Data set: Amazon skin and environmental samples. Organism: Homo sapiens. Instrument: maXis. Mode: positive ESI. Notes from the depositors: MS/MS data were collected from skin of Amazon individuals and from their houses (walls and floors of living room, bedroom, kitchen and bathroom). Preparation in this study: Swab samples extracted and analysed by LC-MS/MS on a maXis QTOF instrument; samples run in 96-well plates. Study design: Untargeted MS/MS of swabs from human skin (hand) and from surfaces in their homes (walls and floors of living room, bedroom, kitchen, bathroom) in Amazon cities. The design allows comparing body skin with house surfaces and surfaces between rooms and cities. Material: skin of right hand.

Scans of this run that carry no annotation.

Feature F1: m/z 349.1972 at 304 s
# 20-100%
93.0772,134.0957,151.0924,157.1273,161.1361,183.0820,201.1500,245.0647,291.1979,305.2173,314.2084,333.2078,333.2944,349.1955

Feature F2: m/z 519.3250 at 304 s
# 20-100%
517.3080,519.3271
# 5-20%
293.1382,333.1916,363.2178,373.2237,389.2303,401.2348,419.2465,422.2028,498.5002,499.7129,502.3367,505.3057

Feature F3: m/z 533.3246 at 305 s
# 20-100%
120.0893,143.1099,151.0753,163.0749,182.9636,197.1244,265.0695,291.1640,363.2519,373.2210,393.2309,475.2617,478.2267,531.2935

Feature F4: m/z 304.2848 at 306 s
# 20-100%
111.0509,169.9624,179.1146,198.1893,208.1803,216.1225,228.1359,244.1879,262.1743,267.2126,274.1569,278.0217,282.1071,304.2875

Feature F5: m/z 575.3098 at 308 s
# 20-100%
227.1300,387.2006,391.2095,415.2344,555.2925,557.3137,573.3039,575.3135
# 5-20%
218.1929,243.1730,304.1727,359.0432,551.3550,572.7957

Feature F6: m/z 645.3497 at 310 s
# 20-100%
117.0910,126.0545,161.0552,220.0829,225.1669,265.1439,400.2139,400.3026,403.1943,421.2117,453.2423,489.1964,609.3312,642.3541

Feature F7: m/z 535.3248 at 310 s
# 20-100%
333.2096,518.3369,533.3082,535.3217
# 5-20%
83.0918,121.1001,133.1053,192.1460,275.1534,277.1107,284.1743,295.1019,338.0974,517.3235

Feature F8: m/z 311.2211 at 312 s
# 20-100%
109.0703,119.0826,135.0852,172.0892,177.1301,209.1194,228.1691,237.1167,270.0384,293.2050,294.2196,294.2490,309.1617,309.2080

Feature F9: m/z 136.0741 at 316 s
# 20-100%
113.0374,136.0756
# 0-5%
123.9586

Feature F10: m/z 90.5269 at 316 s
# 20-100%
79.0195,82.0009,88.0249,88.5199,90.5254

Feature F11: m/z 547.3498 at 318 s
# 20-100%
143.1070,363.2141,387.2323,545.3411
# 5-20%
213.1140,245.1375,246.1414,289.1356,336.1739,441.5113,474.2875,529.3328,540.9531,545.2711

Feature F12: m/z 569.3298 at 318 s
# 20-100%
125.0995,143.1076,153.0685,171.1001,175.1170,222.1493,340.6648,344.1005,377.6805,383.2138,410.2225,566.2974,567.3083,569.3222

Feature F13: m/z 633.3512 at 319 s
# 20-100%
173.1338,195.0672,218.0586,227.1282,233.1112,309.1440,377.1129,432.2453,433.2591,445.2422,475.2621,569.3359,631.3447,633.3573

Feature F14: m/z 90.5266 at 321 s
# 20-100%
79.0190,81.4959,81.5306,88.0238

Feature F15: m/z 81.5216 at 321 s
# 20-100%
79.0187

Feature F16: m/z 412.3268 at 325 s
# 20-100%
119.0872
# 5-20%
135.0818,395.3010
# 0-5%
91.0551,107.0866,133.0865,147.0670,281.1377,412.3261

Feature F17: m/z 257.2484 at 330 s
# 20-100%
97.1044,117.0949,127.1125,140.0514,140.9917,175.1169,187.1145,190.0547,194.1131,219.1166,221.1607,236.0890,237.1042,257.2499

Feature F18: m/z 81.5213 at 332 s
# 20-100%
79.0186

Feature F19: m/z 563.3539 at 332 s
# 20-100%
119.0857,176.1417,193.1228,249.1521,307.1861,333.2039,335.2201,400.3372,497.2671,519.0091,524.9818,560.3194,561.3377,563.3496

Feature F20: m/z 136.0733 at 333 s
# 20-100%
98.9871,109.0799,111.0006,136.0746

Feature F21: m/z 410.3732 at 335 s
# 20-100%
114.0902,135.0827,338.3447,348.3193,376.3177,377.3236,410.3738
# 5-20%
157.0812,163.1458,227.1159,251.0919,252.2335,395.2816,405.1164

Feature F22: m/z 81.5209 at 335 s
# 20-100%
79.0203

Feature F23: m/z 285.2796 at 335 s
# 20-100%
111.0068,131.0838,132.0957,137.1329,163.1077,169.1236,195.0336,205.1963,217.0673,243.0768,249.2305,267.1968,267.2293,268.7523

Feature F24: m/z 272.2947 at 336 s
# 20-100%
272.2942
# 5-20%
96.0835,99.0841,127.1147,163.1104,177.0929,193.1947,207.2090,212.9573,213.1082,225.1818,239.0951,254.2521,255.1722

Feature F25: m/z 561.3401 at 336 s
# 20-100%
94.0676,117.0910,153.0571,213.0733,227.1221,277.1406,341.1162,374.6768,447.2799,498.5004,559.1453,559.3235,559.3627,561.3360

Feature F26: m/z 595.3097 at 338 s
# 20-100%
123.0814,145.1241,171.1108,174.1449,191.1498,249.1082,268.1858,311.1241,312.1292,407.2042,423.1974,577.3995,593.3209,595.3124

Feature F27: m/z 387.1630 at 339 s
# 20-100%
97.1053,125.0943,172.9401,181.0913,185.0858,201.1513,203.1822,221.1931,284.2244,287.0804,305.1163,341.1358,371.2328,385.2852

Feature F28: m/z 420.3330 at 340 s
# 20-100%
118.0912,120.0697,132.0671,162.0763,179.1118,189.0939,223.9781,331.1913,374.3243,391.1425,411.1811,418.2611,418.3135,420.3308

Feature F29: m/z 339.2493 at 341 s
# 20-100%
339.2496
# 5-20%
91.0572,161.1335,210.0949,225.1222,275.1188,279.1963,289.1625,295.1907,299.1669,315.1958,321.2386,329.1577,337.2170

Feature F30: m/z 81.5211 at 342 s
# 20-100%
79.0186

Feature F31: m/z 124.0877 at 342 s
# 20-100%
124.0884
# 5-20%
79.0186,88.0529

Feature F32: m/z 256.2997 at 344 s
# 20-100%
256.3007
# 5-20%
97.1014,125.0966
# 0-5%
109.1070,111.1200,141.0814,170.9720,172.0942,173.1049,187.1688,202.1351,210.1957,215.1094,244.1411

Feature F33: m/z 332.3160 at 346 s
# 20-100%
113.0944,277.2102,284.2962,332.3175
# 5-20%
95.0857,114.1051,119.0817,141.0861,261.0487,261.0969,277.2696,285.2995,295.2329,310.6732

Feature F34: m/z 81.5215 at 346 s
# 20-100%
79.0206

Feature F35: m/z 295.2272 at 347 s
# 20-100%
95.0859,97.0995,105.0668,111.0446,159.1185,165.0170,177.1299,209.1548,219.1408,221.1134,222.0722,254.1601,277.2146,295.2292

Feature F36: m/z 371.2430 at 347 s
# 20-100%
125.0980,133.0985,134.1072,158.1270,167.0258,233.0838,245.0709,296.2334,301.1775,311.2728,320.1744,338.2729,350.6809,371.2419

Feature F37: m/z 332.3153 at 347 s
# 20-100%
95.0845,98.0972,126.0769,135.1138,148.1283,153.1299,167.1083,175.1143,193.0565,251.1046,284.2968,301.0844,303.1923,332.3163

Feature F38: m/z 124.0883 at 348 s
# 20-100%
124.0885
# 5-20%
84.0423,91.0288,97.0662,100.0323,101.0269,113.0310

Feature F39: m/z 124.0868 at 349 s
# 20-100%
124.0890
# 5-20%
81.0728,83.0284,91.8976

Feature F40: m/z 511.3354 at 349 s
# 20-100%
509.2473,511.3374
# 5-20%
83.0864,111.0802,123.0439,137.0822,143.1142,181.1208,280.1936,282.1370,327.0906,377.0508,496.2701,508.2966

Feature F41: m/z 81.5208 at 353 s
# 20-100%
79.0186

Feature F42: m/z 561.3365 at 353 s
# 20-100%
101.0629,129.0993,135.0805,192.1102,265.1387,277.1769,279.1896,354.2339,559.3220,561.3416
# 5-20%
194.1214,207.1374,210.1237,418.2619

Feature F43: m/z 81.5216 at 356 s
# 20-100%
79.2838,79.9579

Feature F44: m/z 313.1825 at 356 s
# 20-100%
85.1025,91.0555,313.1845
# 5-20%
105.0719,141.0047,145.0976,159.0054,171.0940,209.1563,211.1505,256.1222,276.2176,295.2205,311.3074

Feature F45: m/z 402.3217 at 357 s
# 20-100%
85.1007,102.0564,107.0896,123.0768,169.1364,171.1356,221.1900,223.1753,267.2161,313.2079,323.2902,349.1111,384.3083,385.3119

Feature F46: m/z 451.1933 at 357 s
# 20-100%
109.0653,153.0878,209.0873,222.9675,240.9814,258.9936,351.1315,369.1378,387.1595,405.1535,423.1809,428.1771,446.1466,447.1918

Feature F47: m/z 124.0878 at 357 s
# 20-100%
124.0867
# 5-20%
100.0739

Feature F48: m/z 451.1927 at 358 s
# 20-100%
123.1166,189.1676,191.1045,369.1356,377.1508,386.1219,387.1538,405.1592,410.1655,413.3119,423.1806,426.1409,428.1823,442.1792

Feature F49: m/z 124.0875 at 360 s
# 20-100%
100.0303,124.0871
# 5-20%
95.0476,107.0856

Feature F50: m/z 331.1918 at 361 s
# 20-100%
105.1300,139.0801,158.0820,159.1159,164.0893,201.0879,233.0898,239.2488,259.2531,272.0017,277.2122,313.1828,319.1753,329.1829

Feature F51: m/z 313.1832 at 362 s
# 20-100%
95.0902,99.0761,107.0856,114.1326,117.0565,147.1162,149.0976,155.0992,171.0195,183.1759,185.0315,273.2292,293.2570,313.1857

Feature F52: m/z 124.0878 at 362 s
# 20-100%
124.0879
# 5-20%
81.0674,82.0225,84.9614,88.0230,91.0287,95.0825,97.0661,101.0308

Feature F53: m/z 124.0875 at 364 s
# 20-100%
100.0322,124.0881
# 5-20%
79.0168

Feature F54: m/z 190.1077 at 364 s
# 20-100%
91.0591,130.0829,149.9631,167.9840,185.9904,186.1069,190.1054
# 5-20%
101.9863

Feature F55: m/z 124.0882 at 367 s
# 20-100%
124.0867
# 5-20%
83.0882,98.9436

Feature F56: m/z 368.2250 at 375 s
# 20-100%
327.1964,328.1988,345.2083,346.2078,368.2229
# 5-20%
91.0527,133.0732,141.0081,161.0099,171.0103,327.2632,329.1980,347.2039,349.1783

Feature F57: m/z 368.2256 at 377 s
# 20-100%
327.1977,328.2026,345.2093
# 5-20%
91.0563,154.0784,159.0074,171.0130,200.0490,213.0602,310.3109,329.1942,346.2090,347.2037,350.2119

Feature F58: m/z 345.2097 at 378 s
# 20-100%
105.0341,107.0835,161.0804,165.0839,194.1130,205.0710,238.1982,279.2297,295.2350,307.2522,309.2102,327.1959,328.1952,333.6814

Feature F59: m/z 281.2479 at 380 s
# 20-100%
95.0865,97.1022,111.1187,125.0981,133.1017,179.1415,183.1394,186.1152,207.1768,221.2244,237.2360,245.2298,263.2386,264.2438

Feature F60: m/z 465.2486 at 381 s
# 20-100%
385.2934,386.2945,401.1646,419.1830
# 5-20%
148.0848,170.0661,177.1115,215.1096,359.1827,377.0858,383.1515,384.1579,442.1873,463.3152

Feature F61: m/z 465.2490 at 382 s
# 20-100%
385.2933,386.2957
# 5-20%
149.0298,207.1775,223.1549,247.1472,279.2295,302.1478,387.2678,419.1855,429.3032,442.1896,443.7068,465.2467

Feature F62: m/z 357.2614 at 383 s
# 20-100%
357.2625
# 5-20%
95.0864,115.0819,129.0925,141.1263,167.0720,185.1617,256.1321,277.2200,286.6832,296.2437,346.1538,352.1418,355.2795

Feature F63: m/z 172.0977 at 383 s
# 20-100%
87.0440,91.0590,97.0681,97.9908,99.0939,109.0675,114.0965,117.0974,143.9982,155.1080,172.0971
# 5-20%
129.0630,131.9838

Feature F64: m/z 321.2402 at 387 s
# 20-100%
321.2395
# 5-20%
83.0864,161.1310,177.1247,187.0547,191.0949,226.8825,248.2180,280.1971,301.2224,303.2304,312.6668,319.1843,319.2272

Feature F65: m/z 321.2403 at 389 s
# 20-100%
239.1258,277.2299,303.2298,319.2209,321.2411
# 5-20%
119.0893,121.0979,125.1388,151.0973,174.9933,257.2341,263.2367,303.1853,311.6727

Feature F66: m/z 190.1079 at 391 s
# 20-100%
86.0645,130.0854,143.1122,153.0167,163.1230,171.0994,190.1093
# 5-20%
87.0446,134.1072,136.0827,148.0992,165.0584,180.1082

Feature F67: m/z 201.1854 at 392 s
# 20-100%
89.0612,95.0903,97.9928,101.0648,117.0910,123.0461,161.0830,165.0865,179.1065,183.0899,201.1867
# 5-20%
109.1049,129.0202,136.0364

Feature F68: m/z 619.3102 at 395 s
# 20-100%
619.3090
# 5-20%
499.3581,617.3565,617.4233
# 0-5%
133.0858,134.0865,213.1285,265.1687,302.1582,319.2236,323.1478,381.2627,472.2548,608.1465

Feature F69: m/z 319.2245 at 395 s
# 20-100%
319.2234
# 5-20%
109.1029,111.1201,201.0993,236.1044,251.0984,263.0860,263.2279,265.1310,275.1486,279.0402,279.2284,283.1532,317.2075

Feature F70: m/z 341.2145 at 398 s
# 20-100%
122.0667,135.1220,137.1329,171.0150,173.1337,177.0214,185.0252,264.2705,300.3155,301.1434,314.1060,321.2384,339.3440,341.2150

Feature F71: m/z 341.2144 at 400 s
# 20-100%
95.0883,213.0635,277.2430,311.0621,341.2150
# 5-20%
83.0882,85.1026,105.0719,113.1324,123.1232,155.1124,207.0629,237.2235,299.1675

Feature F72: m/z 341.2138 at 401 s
# 20-100%
91.0554,105.0341,171.0099,227.0650,339.3375,341.2153
# 5-20%
111.0823,115.0754,141.0081,160.1004,285.1435,323.1972,329.6627,339.2936

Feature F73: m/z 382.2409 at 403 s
# 20-100%
341.2140,342.2169,359.2242
# 5-20%
91.0533,135.0274,159.0100,177.1670,185.0223,209.0617,227.1790,299.1627,306.1383,359.1336,360.2247

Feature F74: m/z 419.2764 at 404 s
# 20-100%
419.2789
# 5-20%
121.0388,135.1244,155.0126,157.0564,169.0978,181.1236,229.1489,254.1348,301.2776,329.1864,368.6711,403.1863,417.2664

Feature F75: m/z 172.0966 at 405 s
# 20-100%
87.0429,93.0331,132.0021,135.1151,150.0678,172.0988
# 5-20%
88.9506,109.0966,111.1159,154.1303,155.1042

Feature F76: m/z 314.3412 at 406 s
# 20-100%
312.3622,314.3416
# 5-20%
96.0913
# 0-5%
113.1367,168.0988,189.1660,201.1217,207.2096,237.1532,245.2264,279.7013,284.1374,296.3295,301.1257

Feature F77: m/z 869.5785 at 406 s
# 20-100%
869.5818
# 5-20%
93.0714,135.0966,145.1265,210.0891,385.2399,395.2027,403.1383,528.7601,649.9940,652.4189,708.3643,850.6211,866.5059

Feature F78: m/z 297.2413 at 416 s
# 20-100%
97.1029,111.0829,116.0328,135.1182,155.1438,163.1129,168.0756,175.1485,233.2274,235.1034,261.2203,263.2380,281.2467,297.2393

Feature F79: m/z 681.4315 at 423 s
# 20-100%
681.4309
# 5-20%
167.1080,175.1116,208.1314,239.1227,278.2172,283.2701,422.2068,452.3286,458.5056,493.3238,494.3191,656.7169,679.4167

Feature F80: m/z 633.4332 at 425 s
# 20-100%
633.4319
# 5-20%
119.0893,259.0932,261.1452,289.2134,321.2457,332.1401,334.2557,337.2110,400.2380,571.2111,590.4276,630.4239,631.4161

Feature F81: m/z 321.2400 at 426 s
# 20-100%
257.1641,297.1786,321.2427
# 5-20%
150.1458,151.0265,156.9917,225.2117,262.1357,263.1021,272.2446,282.1839,293.1518,305.1791,305.2451

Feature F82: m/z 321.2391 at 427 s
# 20-100%
89.0575,171.1749,185.1600,207.0803,211.0730,217.1583,220.0860,241.1283,247.1105,276.1586,279.1665,314.7020,315.1147,321.2350

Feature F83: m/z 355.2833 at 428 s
# 20-100%
95.0865,99.0617,102.0426,115.0798,137.0959,245.2306,263.2396,281.2498,313.2121,331.3042,353.3592,355.2808
# 5-20%
178.1316,337.2684

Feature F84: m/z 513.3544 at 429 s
# 20-100%
201.1642,243.1577,257.1418,397.2702,455.3093,513.3514
# 5-20%
169.0928,193.1616,210.1325,233.1234,335.2488,437.3150,495.3454,511.3337

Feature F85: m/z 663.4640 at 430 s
# 20-100%
663.4639
# 5-20%
133.0916,135.0805,167.1158,208.0971,235.1371,253.1059,253.1597,269.1700,293.1416,455.3145,473.3225,573.3464,661.3854

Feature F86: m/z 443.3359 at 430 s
# 20-100%
109.1030,122.1108,185.1023,189.1641,215.1446,282.2407,399.3635,405.3490,443.3400
# 5-20%
93.0715,123.1146,137.1377,150.1385,172.0995

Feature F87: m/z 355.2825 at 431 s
# 20-100%
99.0643,275.1253,299.1453,313.2961,314.2878,327.1912,331.3018,332.3051,338.7336,349.3381,353.1869,353.3488,355.2810
# 5-20%
265.2603

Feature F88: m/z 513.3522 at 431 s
# 20-100%
90.9756,139.1119,168.0782,180.1029,186.1259,201.1386,206.1400,225.1250,271.2120,358.2185,397.2722,449.3652,511.3552,513.3557

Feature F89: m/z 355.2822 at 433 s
# 20-100%
77.0064,93.0695,99.0646,115.0882,118.0902,129.0759,175.1510,218.1582,270.1229,285.1769,313.2961,331.3016,353.2798,355.2812

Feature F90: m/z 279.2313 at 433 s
# 20-100%
85.0659,95.0862,109.1007,123.1171,124.1245,149.0226,151.1461,175.1510,178.1711,247.0852,262.1579,263.2485,264.1379,279.2345

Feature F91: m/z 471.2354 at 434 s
# 20-100%
471.2361
# 5-20%
83.0900,109.1069,167.1799,177.1060,227.1429,345.2332,345.3773,444.3600,452.3241,457.3057,468.3474,469.3163,469.4745
